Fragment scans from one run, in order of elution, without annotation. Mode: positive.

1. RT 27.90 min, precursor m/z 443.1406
[56.937, 6%] [71.046, 11%] [121.091, 3%] [139.104, 13%] [185.065, 25%] [203.135, 100%]

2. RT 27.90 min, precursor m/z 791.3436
[69.036, 4%] [86.052, 21%] [97.071, 3%] [146.921, 39%] [164.046, 3%] [184.068, 100%] [264.269, 12%] [307.381, 19%] [314.361, 28%] [315.370, 49%] [587.631, 12%] [609.553, 28%] [651.611, 16%] [733.552, 96%] [749.561, 3%] [775.345, 21%]

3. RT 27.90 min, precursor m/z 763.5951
[86.112, 4%] [184.121, 100%] [185.097, 30%] [186.062, 19%]

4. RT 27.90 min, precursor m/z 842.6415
[125.029, 3%] [184.134, 100%] [185.044, 42%] [186.074, 39%] [187.043, 10%]

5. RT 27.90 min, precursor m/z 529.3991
[86.049, 6%] [102.114, 5%] [104.128, 76%] [184.025, 100%] [346.378, 4%] [511.427, 20%]

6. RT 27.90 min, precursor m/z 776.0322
[86.079, 6%] [104.083, 3%] [146.914, 5%] [184.024, 99%] [185.033, 15%] [186.067, 3%] [314.351, 22%] [315.260, 86%] [316.316, 100%] [354.997, 3%] [356.788, 4%] [385.241, 6%] [399.844, 4%] [426.818, 14%] [441.726, 4%] [469.040, 6%] [483.832, 7%] [510.887, 24%] [514.970, 11%] [525.984, 3%] [526.876, 4%] [542.855, 16%] [570.558, 4%] [578.866, 11%] [592.063, 4%] [592.629, 5%] [606.031, 5%] [715.958, 8%]

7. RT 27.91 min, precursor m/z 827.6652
[184.087, 100%] [185.054, 11%] [646.484, 12%] [770.571, 5%]

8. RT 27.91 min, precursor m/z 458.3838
[56.960, 4%] [74.101, 5%] [87.949, 10%] [88.944, 9%] [95.004, 6%] [102.098, 6%] [109.055, 22%] [110.020, 4%] [121.058, 6%] [123.015, 5%] [125.015, 4%] [127.137, 100%] [132.958, 8%] [135.074, 9%] [153.012, 8%] [181.143, 35%] [187.193, 4%] [198.845, 15%] [199.205, 20%] [202.164, 13%] [203.021, 37%] [214.080, 6%] [264.840, 4%] [284.723, 5%] [298.328, 4%] [308.227, 63%] [311.293, 5%] [339.220, 5%] [360.269, 4%] [388.366, 4%] [395.427, 5%] [402.213, 13%] [415.931, 5%] [423.388, 7%] [440.525, 4%] [441.172, 8%]

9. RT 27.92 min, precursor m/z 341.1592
[57.030, 17%] [68.948, 6%] [71.084, 7%] [73.005, 100%] [74.918, 4%] [85.110, 6%] [91.005, 95%] [93.108, 4%] [95.037, 9%] [99.030, 77%] [109.023, 4%] [121.106, 4%] [269.191, 3%] [280.951, 3%] [299.081, 6%] [305.028, 4%] [323.180, 6%] [325.009, 39%]

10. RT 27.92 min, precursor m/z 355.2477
[57.020, 13%] [71.027, 4%] [73.015, 60%] [74.898, 3%] [83.036, 5%] [95.128, 4%] [97.108, 3%] [109.150, 7%] [150.916, 3%] [165.019, 6%] [249.156, 17%] [267.154, 12%] [269.044, 16%] [277.237, 7%] [285.013, 100%] [337.194, 3%]

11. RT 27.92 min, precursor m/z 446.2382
[56.950, 5%] [71.052, 7%] [73.059, 25%] [74.054, 4%] [91.095, 31%] [92.055, 10%] [99.010, 75%] [102.108, 7%] [139.128, 8%] [143.138, 5%] [148.983, 15%] [150.023, 9%] [166.958, 18%] [168.084, 12%] [169.175, 3%] [185.131, 8%] [186.174, 3%] [203.153, 27%] [204.064, 31%] [205.104, 11%] [208.825, 7%] [222.006, 5%] [223.129, 8%] [224.178, 5%] [225.064, 3%] [226.084, 6%] [240.079, 5%] [241.094, 6%] [284.298, 4%] [325.943, 4%] [342.021, 18%] [343.841, 6%] [357.004, 4%] [359.008, 32%] [359.911, 100%] [430.070, 11%]

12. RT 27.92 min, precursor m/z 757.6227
[183.867, 100%]

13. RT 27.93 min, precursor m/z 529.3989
[86.077, 7%] [104.112, 75%] [127.123, 4%] [184.080, 100%] [185.146, 27%] [202.113, 5%] [369.321, 13%] [474.500, 3%] [495.351, 4%] [512.363, 21%] [512.768, 6%]

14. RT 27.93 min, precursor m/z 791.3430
[81.073, 3%] [86.083, 17%] [121.056, 3%] [146.980, 21%] [163.920, 4%] [184.053, 100%] [185.007, 14%] [264.288, 11%] [265.281, 7%] [315.370, 11%] [588.599, 6%] [610.575, 20%] [630.518, 4%] [652.622, 14%] [734.627, 62%]

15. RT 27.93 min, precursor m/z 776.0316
[85.970, 6%] [147.073, 5%] [184.060, 100%] [185.062, 8%] [186.122, 11%] [314.256, 14%] [316.327, 13%] [317.035, 6%] [385.193, 11%] [386.123, 8%] [399.867, 6%] [400.855, 9%] [426.724, 7%] [427.758, 18%] [442.792, 7%] [468.908, 10%] [469.930, 18%] [484.755, 16%] [510.871, 8%] [511.843, 27%] [515.792, 25%] [516.883, 5%] [526.843, 6%] [527.626, 6%] [527.968, 8%] [544.067, 32%] [565.835, 8%] [571.611, 5%] [579.039, 6%] [579.986, 15%] [580.408, 5%] [592.889, 7%] [607.114, 20%] [716.862, 25%] [717.688, 5%] [760.358, 38%]

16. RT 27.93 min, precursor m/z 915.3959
[88.071, 6%] [120.998, 7%] [124.883, 5%] [142.096, 28%] [184.096, 100%] [184.944, 3%] [242.022, 5%] [287.116, 5%] [294.874, 3%] [331.144, 3%] [466.202, 6%] [467.167, 4%] [484.817, 4%] [492.992, 4%] [497.056, 4%] [506.314, 3%] [515.211, 4%] [528.431, 12%] [536.265, 3%] [578.851, 5%] [584.081, 4%] [607.203, 3%] [630.344, 6%] [671.612, 8%] [677.395, 4%] [685.315, 5%] [708.199, 3%] [716.120, 4%] [722.275, 3%] [770.618, 4%] [812.946, 3%] [830.470, 6%] [830.993, 3%] [862.462, 4%] [869.670, 4%] [879.815, 3%]

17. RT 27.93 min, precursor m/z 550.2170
[148.930, 4%] [166.932, 7%] [168.069, 4%] [221.089, 15%] [222.086, 12%] [223.089, 10%] [224.055, 16%] [225.090, 8%] [225.917, 8%] [227.096, 8%] [228.009, 6%] [239.129, 17%] [240.076, 16%] [241.103, 12%] [242.025, 8%] [296.021, 5%] [297.110, 7%] [297.915, 5%] [300.263, 4%] [301.033, 4%] [315.308, 4%] [356.819, 28%] [371.088, 7%] [372.149, 9%] [383.907, 7%] [384.814, 100%] [426.852, 53%] [440.209, 18%] [441.240, 31%] [441.723, 5%] [468.846, 26%] [496.232, 18%] [496.712, 6%] [497.239, 84%] [497.756, 4%] [510.915, 10%]

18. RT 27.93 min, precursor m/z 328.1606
[56.974, 3%] [71.091, 3%] [73.037, 3%] [81.052, 2%] [99.107, 15%] [100.114, 3%] [111.021, 3%] [152.861, 4%] [154.028, 4%] [175.069, 4%] [176.076, 2%] [215.967, 2%] [221.037, 47%] [224.960, 15%] [226.983, 5%] [229.024, 3%] [233.015, 6%] [234.006, 11%] [238.274, 4%] [239.081, 71%] [250.907, 3%] [252.014, 7%] [252.317, 2%] [275.243, 3%] [283.185, 2%] [310.069, 2%] [328.160, 100%]

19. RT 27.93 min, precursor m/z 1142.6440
[106.945, 11%] [119.121, 100%] [133.032, 8%] [135.119, 19%] [257.000, 11%] [262.139, 8%] [265.877, 19%] [301.081, 15%] [308.974, 13%] [323.165, 9%] [359.979, 9%] [373.353, 7%] [377.394, 7%] [382.934, 8%] [393.011, 17%] [405.029, 18%] [406.942, 13%] [427.043, 6%] [458.171, 6%] [487.570, 9%] [489.285, 8%] [502.316, 11%] [524.753, 14%] [569.566, 11%] [592.390, 10%] [613.191, 62%] [613.690, 6%] [682.215, 7%] [695.335, 15%] [706.940, 8%] [735.352, 10%] [736.009, 11%] [745.323, 6%] [800.028, 9%] [809.729, 7%] [895.061, 14%]

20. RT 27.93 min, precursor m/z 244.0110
[54.969, 69%] [73.016, 22%] [83.062, 100%] [84.919, 3%] [112.062, 4%] [129.993, 5%] [159.956, 14%] [187.902, 3%] [198.091, 3%] [216.050, 6%]

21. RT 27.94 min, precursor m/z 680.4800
[84.072, 5%] [123.064, 4%] [135.139, 3%] [146.902, 3%] [149.004, 5%] [167.141, 6%] [184.095, 11%] [221.038, 5%] [225.122, 7%] [264.228, 47%] [299.772, 4%] [495.187, 4%] [496.329, 34%] [496.757, 7%] [497.293, 66%] [497.983, 4%] [502.440, 7%] [504.482, 4%] [517.286, 5%] [520.459, 9%] [524.628, 4%] [549.352, 5%] [551.278, 7%] [552.308, 41%] [552.845, 11%] [553.384, 100%] [581.923, 6%] [608.305, 16%] [608.747, 4%] [609.312, 55%] [609.729, 35%] [610.262, 8%] [626.445, 11%] [664.617, 8%] [665.142, 12%] [665.498, 39%]

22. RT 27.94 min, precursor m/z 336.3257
[54.912, 15%] [56.921, 66%] [59.970, 19%] [66.982, 23%] [69.058, 42%] [85.064, 51%] [89.042, 49%] [93.053, 18%] [95.099, 34%] [97.100, 30%] [98.037, 20%] [107.064, 22%] [109.104, 60%] [121.034, 40%] [123.156, 100%] [124.027, 23%] [125.042, 16%] [134.845, 27%] [139.153, 15%] [145.073, 14%] [149.019, 90%] [158.989, 18%] [164.836, 26%] [174.944, 17%] [186.914, 24%] [189.944, 17%] [205.218, 25%] [213.059, 15%] [234.146, 17%] [243.297, 20%] [256.995, 14%] [258.283, 22%] [301.297, 58%] [317.988, 14%] [319.001, 28%] [319.334, 39%]

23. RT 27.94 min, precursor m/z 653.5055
[67.039, 11%] [68.957, 5%] [71.096, 9%] [79.027, 11%] [80.984, 14%] [83.068, 9%] [85.097, 15%] [91.036, 17%] [93.090, 11%] [95.075, 26%] [96.999, 12%] [105.075, 13%] [107.103, 7%] [109.093, 11%] [111.082, 3%] [117.050, 7%] [119.041, 15%] [121.087, 6%] [123.125, 10%] [131.085, 9%] [133.088, 12%] [135.167, 5%] [137.156, 4%] [145.084, 5%] [147.071, 6%] [161.012, 7%] [203.052, 6%] [341.389, 6%] [485.289, 7%] [541.338, 26%] [597.476, 100%]

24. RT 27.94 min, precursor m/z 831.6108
[86.046, 15%] [146.904, 20%] [184.060, 74%] [185.016, 13%] [186.029, 4%] [626.598, 4%] [647.531, 10%] [648.567, 100%] [649.175, 3%] [771.513, 3%] [772.629, 34%]

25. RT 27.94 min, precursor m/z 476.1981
[82.975, 14%] [88.085, 25%] [123.143, 25%] [141.989, 100%] [148.968, 20%] [151.094, 13%] [167.115, 18%] [168.082, 19%] [169.000, 16%] [202.113, 29%] [222.019, 15%] [223.018, 18%] [225.147, 19%] [226.014, 25%] [226.868, 21%] [227.195, 21%] [228.067, 21%] [238.921, 14%] [240.020, 17%] [240.996, 42%] [242.050, 20%] [282.997, 17%] [284.113, 12%] [285.197, 17%] [295.094, 12%] [296.228, 24%] [296.928, 19%] [298.060, 33%] [299.923, 25%] [301.020, 34%] [301.997, 26%] [358.004, 14%] [371.219, 15%] [372.065, 39%] [420.301, 13%] [423.128, 23%]

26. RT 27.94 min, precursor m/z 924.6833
[86.041, 11%] [94.925, 4%] [121.081, 4%] [125.043, 6%] [173.197, 4%] [184.083, 100%] [196.900, 4%] [233.222, 4%] [236.098, 4%] [243.268, 5%] [243.862, 4%] [253.077, 8%] [261.906, 18%] [262.290, 62%] [263.072, 8%] [264.333, 14%] [325.049, 8%] [332.957, 4%] [356.883, 7%] [428.346, 4%] [457.677, 4%] [473.469, 5%] [491.185, 6%] [581.329, 6%] [586.309, 7%] [586.643, 7%] [595.991, 6%] [600.275, 4%] [608.516, 5%] [656.386, 6%] [666.449, 6%] [675.652, 4%] [749.750, 6%] [842.569, 4%] [866.402, 4%] [891.612, 5%]

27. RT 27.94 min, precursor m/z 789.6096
[86.072, 5%] [184.090, 100%] [185.056, 32%] [186.066, 18%]

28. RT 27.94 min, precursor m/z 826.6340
[86.074, 7%] [146.837, 3%] [184.060, 100%] [185.036, 16%] [645.566, 17%] [769.494, 6%]

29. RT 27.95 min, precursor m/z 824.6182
[86.079, 7%] [184.120, 100%] [185.039, 30%] [186.064, 13%] [314.391, 6%] [315.321, 12%]

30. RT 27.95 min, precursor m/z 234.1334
[44.921, 19%] [54.964, 11%] [57.011, 12%] [59.065, 3%] [71.054, 4%] [81.001, 3%] [83.018, 18%] [89.042, 11%] [92.926, 4%] [98.953, 6%] [101.000, 12%] [105.039, 6%] [109.033, 4%] [111.053, 67%] [117.101, 8%] [121.921, 5%] [128.963, 4%] [130.915, 3%] [147.019, 5%] [150.101, 7%] [155.018, 70%] [173.078, 100%] [179.078, 4%] [188.010, 4%] [198.001, 3%] [199.015, 14%] [206.143, 12%] [216.117, 12%] [217.070, 85%]

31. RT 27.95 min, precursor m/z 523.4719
[56.963, 4%] [71.078, 5%] [81.043, 3%] [85.114, 4%] [86.066, 5%] [95.086, 5%] [104.073, 68%] [184.056, 100%] [341.416, 5%] [506.424, 15%]

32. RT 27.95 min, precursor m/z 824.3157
[86.083, 4%] [184.013, 100%] [185.021, 18%] [186.083, 6%] [314.329, 36%]

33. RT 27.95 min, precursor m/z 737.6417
[73.974, 3%] [86.083, 4%] [146.863, 3%] [184.017, 100%] [185.069, 8%] [185.865, 8%] [495.199, 4%] [496.268, 9%] [551.239, 5%] [552.316, 13%] [608.401, 11%] [664.507, 10%]

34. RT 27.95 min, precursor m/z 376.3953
[54.908, 22%] [71.081, 33%] [72.937, 32%] [81.028, 34%] [84.116, 21%] [96.065, 24%] [98.041, 29%] [105.043, 30%] [106.982, 45%] [109.000, 54%] [111.023, 19%] [114.995, 25%] [119.090, 38%] [133.092, 24%] [135.108, 98%] [147.040, 85%] [149.029, 20%] [157.091, 21%] [157.834, 21%] [161.064, 100%] [163.149, 19%] [165.182, 50%] [170.121, 20%] [171.175, 60%] [175.108, 31%] [189.102, 53%] [202.156, 53%] [203.037, 21%] [215.080, 31%] [217.041, 27%] [229.201, 34%] [257.137, 37%] [294.194, 25%] [298.342, 20%] [302.308, 38%] [341.190, 48%]

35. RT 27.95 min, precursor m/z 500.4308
[56.938, 3%] [74.042, 100%] [100.934, 5%] [102.034, 7%] [111.057, 5%] [129.103, 9%] [185.148, 6%] [203.089, 10%] [244.078, 5%] [444.276, 21%] [446.734, 5%] [482.454, 5%]

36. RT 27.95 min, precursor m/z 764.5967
[86.111, 6%] [102.098, 19%] [184.106, 100%] [185.036, 34%] [186.059, 23%] [187.009, 6%] [387.310, 10%] [623.494, 8%]

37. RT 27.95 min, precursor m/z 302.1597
[54.946, 9%] [56.906, 5%] [70.941, 4%] [80.955, 4%] [95.099, 5%] [99.046, 100%] [107.097, 3%] [109.051, 3%] [123.096, 5%] [141.022, 8%] [162.882, 4%] [202.223, 5%] [213.059, 12%]

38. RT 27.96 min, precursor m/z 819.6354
[70.955, 5%] [85.119, 6%] [86.079, 22%] [146.908, 16%] [184.077, 90%] [185.043, 11%] [614.574, 9%] [635.547, 3%] [636.629, 76%] [759.694, 8%] [760.607, 100%]

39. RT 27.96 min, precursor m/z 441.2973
[56.973, 6%] [69.072, 4%] [71.094, 5%] [80.948, 4%] [83.062, 7%] [85.065, 3%] [89.029, 4%] [95.110, 3%] [99.058, 79%] [102.113, 3%] [108.997, 4%] [111.072, 4%] [117.123, 3%] [121.077, 6%] [123.121, 3%] [135.058, 4%] [153.000, 3%] [159.065, 14%] [181.023, 4%] [184.145, 3%] [199.183, 3%] [265.221, 6%] [328.098, 14%] [329.149, 23%] [352.038, 26%] [381.287, 14%] [384.135, 10%] [385.126, 31%] [441.292, 100%]

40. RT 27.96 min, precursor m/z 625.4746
[73.081, 7%] [79.066, 4%] [80.944, 7%] [91.012, 11%] [92.935, 5%] [95.070, 8%] [97.115, 7%] [123.142, 6%] [149.088, 28%] [166.900, 13%] [167.212, 7%] [168.105, 6%] [221.036, 52%] [222.035, 38%] [222.872, 6%] [225.096, 56%] [226.068, 31%] [227.027, 10%] [239.106, 87%] [240.014, 53%] [281.080, 8%] [295.080, 34%] [296.016, 39%] [299.050, 39%] [300.096, 24%] [339.175, 14%] [354.967, 5%] [356.086, 5%] [358.928, 5%] [360.109, 4%] [369.064, 18%] [369.912, 12%] [370.215, 20%] [457.309, 10%] [513.418, 91%] [569.470, 100%]

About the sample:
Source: Homo sapiens
Mass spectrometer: Orbitrap Eclipse
Study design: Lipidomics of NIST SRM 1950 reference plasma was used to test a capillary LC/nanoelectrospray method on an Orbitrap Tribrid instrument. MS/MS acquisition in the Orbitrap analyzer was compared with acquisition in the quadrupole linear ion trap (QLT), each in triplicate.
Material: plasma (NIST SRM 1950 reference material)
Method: MS/MS in quadrupole linear ion trap
Data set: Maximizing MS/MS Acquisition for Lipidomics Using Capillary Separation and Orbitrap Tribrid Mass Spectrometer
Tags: lipidomics, nanoLC, tribrid instrument
MassIVE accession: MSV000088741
